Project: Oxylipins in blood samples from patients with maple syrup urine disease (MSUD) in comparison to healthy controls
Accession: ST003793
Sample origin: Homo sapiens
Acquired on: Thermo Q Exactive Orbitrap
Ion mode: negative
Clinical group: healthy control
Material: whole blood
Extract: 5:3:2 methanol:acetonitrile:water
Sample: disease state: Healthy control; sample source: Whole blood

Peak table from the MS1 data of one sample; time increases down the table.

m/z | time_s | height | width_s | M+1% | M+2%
580.235 | 331 | 8.4e4 | 3 | - | -
616.285 | 331 | 8.1e4 | 3 | - | -
395.247 | 331 | 7.9e4 | 3 | - | -
592.362 | 331 | 7.3e4 | 6 | 31 | -
736.403 | 331 | 6.9e4 | 6 | 43 | -
724.404 | 331 | 6.9e4 | 6 | - | -
120.078 | 331 | 6.7e4 | 3 | - | -
182.861 | 331 | 6.4e4 | 10 | - | -
610.336 | 332 | 2.3e5 | 3 | 29 | -
694.430 | 332 | 2.2e5 | 5 | 37 | -
548.335 | 332 | 2.1e5 | 3 | 28 | -
180.859 | 332 | 1.3e5 | 11 | - | -
174.860 | 332 | 9.3e4 | 11 | - | -
178.858 | 332 | 8.4e4 | 11 | - | -
443.317 | 332 | 8.3e4 | 10 | - | -
503.758 | 332 | 8.1e4 | 6 | 48 | -
636.388 | 332 | 7.5e4 | 7 | 35 | -
596.321 | 332 | 6.6e4 | 3 | - | -
578.285 | 332 | 6.2e4 | 3 | - | -
708.408 | 332 | 5.6e4 | 6 | - | -
565.447 | 332 | 5.4e4 | 4 | - | -
664.347 | 332 | 1.4e5 | 8 | 34 | -
177.859 | 332 | 8.9e4 | 12 | - | -
457.318 | 332 | 6.1e4 | 3 | - | -
176.858 | 332 | 5.7e4 | 11 | - | -
682.358 | 332 | 5.4e4 | 6 | - | -
706.394 | 333 | 2.5e5 | 5 | 39 | -
656.341 | 333 | 1.1e5 | 12 | - | -
393.241 | 333 | 2.6e5 | 4 | 19 | -
638.368 | 333 | 1.7e5 | 3 | 30 | -
267.233 | 333 | 1.6e5 | 3 | - | -
481.299 | 334 | 2.9e5 | 2 | 26 | -
634.337 | 334 | 2.3e5 | 3 | 25 | -
734.389 | 334 | 2.2e5 | 5 | 35 | -
152.994 | 334 | 1.9e5 | 2 | - | -
371.221 | 334 | 1.5e5 | 3 | 33 | -
489.278 | 334 | 1.4e5 | 3 | 19 | -
692.379 | 334 | 1.4e5 | 5 | 38 | -
445.296 | 334 | 1.3e5 | 3 | 29 | -
744.482 | 334 | 1.3e5 | 3 | - | -
136.890 | 334 | 1.3e5 | 10 | - | -
662.405 | 334 | 1.2e5 | 3 | 39 | -
582.796 | 334 | 1.1e5 | 6 | - | -
461.328 | 334 | 1.0e5 | 4 | - | -
777.457 | 334 | 9.5e4 | 7 | - | -
412.286 | 334 | 7.7e4 | 3 | - | -
660.354 | 334 | 6.6e4 | 3 | - | -
431.316 | 334 | 5.6e4 | 5 | - | -
575.336 | 334 | 5.3e4 | 3 | - | -
626.330 | 334 | 1.7e5 | 4 | 38 | -
660.389 | 334 | 7.5e4 | 12 | 30 | -
212.849 | 334 | 6.3e4 | 11 | - | -
590.793 | 334 | 6.1e4 | 9 | 69 | -
607.476 | 334 | 8.8e4 | 2 | - | -
349.239 | 334 | 7.8e4 | 3 | - | -
423.253 | 334 | 7.4e4 | 3 | - | -
685.355 | 334 | 5.3e4 | 2 | - | -
614.267 | 334 | 5.3e4 | 3 | - | -
573.452 | 335 | 3.6e5 | 3 | 47 | 8
134.893 | 335 | 3.5e5 | 13 | - | -
131.076 | 335 | 3.0e5 | 3 | - | -
668.378 | 335 | 2.6e5 | 4 | 37 | -
708.446 | 335 | 2.3e5 | 4 | 39 | -
582.294 | 335 | 1.9e5 | 8 | - | -
781.414 | 335 | 8.8e4 | 3 | - | -
131.326 | 335 | 7.6e4 | 3 | - | -
776.436 | 335 | 6.1e4 | 5 | - | -
681.298 | 335 | 5.7e4 | 3 | - | -
523.979 | 335 | 5.6e4 | 2 | - | -
680.378 | 335 | 5.2e5 | 3 | - | -
648.352 | 335 | 4.6e5 | 3 | 33 | -
152.995 | 335 | 3.6e5 | 3 | - | -
761.545 | 335 | 1.8e5 | 6 | - | -
524.629 | 335 | 5.3e4 | 2 | - | -
650.404 | 335 | 1.1e5 | 3 | 38 | -
507.312 | 335 | 9.0e4 | 2 | - | -
718.394 | 335 | 7.3e4 | 3 | - | -
589.446 | 335 | 5.7e4 | 4 | - | -
117.927 | 336 | 2.4e5 | 5 | - | -
528.309 | 336 | 9.5e4 | 3 | - | -
538.315 | 336 | 5.2e5 | 3 | 25 | -
563.335 | 336 | 4.9e5 | 3 | 35 | 8
591.463 | 336 | 3.3e5 | 3 | - | -
681.382 | 336 | 2.0e5 | 3 | - | -
479.339 | 336 | 1.8e5 | 3 | 37 | -
734.425 | 336 | 1.2e5 | 3 | 48 | -
762.547 | 336 | 1.2e5 | 4 | - | -
624.224 | 336 | 8.9e4 | 3 | - | -
349.259 | 336 | 6.0e4 | 1 | - | -
463.343 | 336 | 1.5e5 | 10 | 30 | -
732.410 | 336 | 7.4e4 | 5 | - | -
719.450 | 336 | 6.9e4 | 7 | 49 | -
593.289 | 337 | 6.5e4 | 5 | 43 | -
788.508 | 337 | 5.2e5 | 12 | 50 | -
747.530 | 337 | 3.9e5 | 3 | 39 | 10
770.498 | 337 | 2.9e5 | 16 | - | -
552.367 | 337 | 2.4e5 | 2 | 30 | -
447.348 | 337 | 1.7e5 | 12 | - | -
759.530 | 337 | 1.6e5 | 3 | 43 | -
674.368 | 337 | 1.6e5 | 4 | 37 | -
592.467 | 337 | 1.4e5 | 3 | - | -
757.413 | 337 | 1.3e5 | 4 | - | -
696.409 | 337 | 1.2e5 | 3 | - | -
715.367 | 337 | 1.1e5 | 4 | - | -
590.292 | 337 | 1.1e5 | 10 | - | -
646.409 | 337 | 9.7e4 | 3 | 30 | -
630.415 | 337 | 8.5e4 | 2 | 41 | -
759.446 | 337 | 6.9e4 | 10 | - | -
594.294 | 337 | 6.2e4 | 5 | 45 | -
654.362 | 337 | 6.0e4 | 3 | - | -
419.256 | 337 | 5.9e4 | 3 | - | -
678.363 | 338 | 1.7e5 | 3 | 32 | -
690.362 | 338 | 1.3e5 | 3 | - | -
421.272 | 338 | 7.5e4 | 4 | - | -
325.238 | 338 | 1.7e5 | 3 | 22 | -
722.462 | 339 | 5.1e5 | 3 | 39 | 10
581.288 | 339 | 3.6e5 | 5 | 63 | -
694.394 | 339 | 3.0e5 | 3 | 39 | -
473.283 | 339 | 2.8e5 | 5 | 34 | -
550.315 | 339 | 1.9e5 | 4 | 39 | -
285.244 | 339 | 1.6e5 | 3 | 21 | -
662.368 | 339 | 1.2e5 | 4 | 37 | -
465.359 | 339 | 1.1e5 | 6 | - | -
768.482 | 339 | 8.6e4 | 16 | - | -
761.459 | 339 | 7.9e4 | 5 | - | -
666.399 | 339 | 6.7e4 | 2 | 39 | -
576.367 | 339 | 5.5e4 | 5 | - | -
532.340 | 339 | 5.7e4 | 2 | - | -
562.351 | 340 | 4.7e5 | 3 | 26 | -
710.425 | 340 | 2.6e5 | 2 | 38 | 12
725.389 | 340 | 1.7e5 | 3 | 41 | -
506.325 | 340 | 1.2e5 | 3 | 20 | -
582.378 | 340 | 1.2e5 | 2 | 31 | -
794.498 | 340 | 1.1e5 | 13 | 42 | -
421.332 | 340 | 1.1e5 | 10 | 28 | -
620.393 | 340 | 1.0e5 | 3 | 32 | -
580.362 | 340 | 9.9e4 | 3 | 29 | -
704.378 | 340 | 8.1e4 | 3 | - | -
481.354 | 340 | 8.0e4 | 4 | 26 | -
513.416 | 340 | 6.5e4 | 2 | - | -
700.384 | 340 | 6.0e4 | 2 | 55 | -
299.259 | 340 | 3.1e5 | 3 | 22 | -
721.466 | 340 | 2.9e5 | 3 | - | -
349.260 | 340 | 1.0e5 | 3 | - | -
399.268 | 340 | 6.8e4 | 3 | - | -
762.420 | 340 | 6.6e4 | 3 | 35 | -
283.228 | 341 | 2.0e5 | 3 | 17 | -
676.383 | 341 | 1.3e5 | 3 | 43 | -
451.343 | 341 | 9.4e4 | 3 | - | -
479.338 | 341 | 8.7e4 | 3 | 35 | -
388.269 | 341 | 7.4e4 | 2 | - | -
422.250 | 341 | 5.4e4 | 3 | - | -
539.432 | 342 | 4.1e5 | 4 | 33 | 7
443.295 | 342 | 1.9e5 | 7 | - | -
356.263 | 342 | 1.1e5 | 4 | 25 | -
634.409 | 342 | 1.1e5 | 4 | 37 | -
409.311 | 342 | 7.8e4 | 2 | 26 | -
551.299 | 342 | 7.5e4 | 3 | - | -
390.268 | 342 | 6.7e4 | 3 | - | -
590.383 | 342 | 2.6e5 | 4 | 32 | -
267.233 | 342 | 1.7e5 | 3 | 19 | -
511.400 | 342 | 5.6e4 | 5 | 32 | -
664.384 | 343 | 2.4e5 | 3 | 34 | -
330.252 | 343 | 7.1e4 | 2 | - | -
678.399 | 344 | 2.9e5 | 4 | 38 | 8
493.390 | 344 | 1.2e5 | 6 | 28 | -
519.405 | 344 | 8.8e4 | 11 | 36 | -
550.351 | 344 | 6.4e4 | 4 | 32 | -
792.542 | 344 | 6.2e4 | 2 | 42 | -
746.498 | 344 | 5.0e5 | 4 | 41 | 12
772.514 | 344 | 4.3e5 | 5 | 44 | -
407.317 | 344 | 2.8e5 | 3 | 25 | -
618.414 | 344 | 1.2e5 | 3 | 32 | -
567.463 | 344 | 7.6e4 | 4 | 35 | -
313.239 | 344 | 7.3e4 | 3 | 17 | -
690.399 | 345 | 9.0e4 | 4 | 38 | -
449.364 | 345 | 8.3e4 | 7 | 29 | -
299.259 | 346 | 4.9e5 | 2 | 20 | 2
473.364 | 346 | 7.0e4 | 6 | 35 | -
508.304 | 346 | 6.6e4 | 4 | 29 | -
301.238 | 346 | 9.6e4 | 3 | 21 | -
511.473 | 346 | 8.3e4 | 2 | 34 | -
535.304 | 346 | 5.6e4 | 3 | 27 | -
796.514 | 347 | 2.1e5 | 6 | 46 | -
771.501 | 347 | 1.2e5 | 12 | - | -
798.529 | 347 | 2.7e5 | 5 | 44 | -
437.267 | 347 | 2.1e5 | 3 | 24 | 3
425.364 | 347 | 1.1e5 | 3 | 32 | -
389.291 | 348 | 1.5e5 | 3 | 24 | -
495.406 | 349 | 1.0e5 | 4 | 32 | -
307.264 | 349 | 6.9e4 | 3 | 23 | -
297.243 | 349 | 4.1e5 | 3 | 20 | 2
269.249 | 350 | 1.9e5 | 3 | 20 | -
575.468 | 350 | 1.5e5 | 4 | 37 | -
754.503 | 350 | 1.1e5 | 5 | 51 | -
756.518 | 350 | 9.3e4 | 6 | 39 | -
780.519 | 350 | 6.2e4 | 7 | 47 | -
549.453 | 350 | 5.5e4 | 4 | 37 | -
503.411 | 350 | 5.3e4 | 4 | 32 | -
782.534 | 351 | 1.0e5 | 5 | 42 | 20
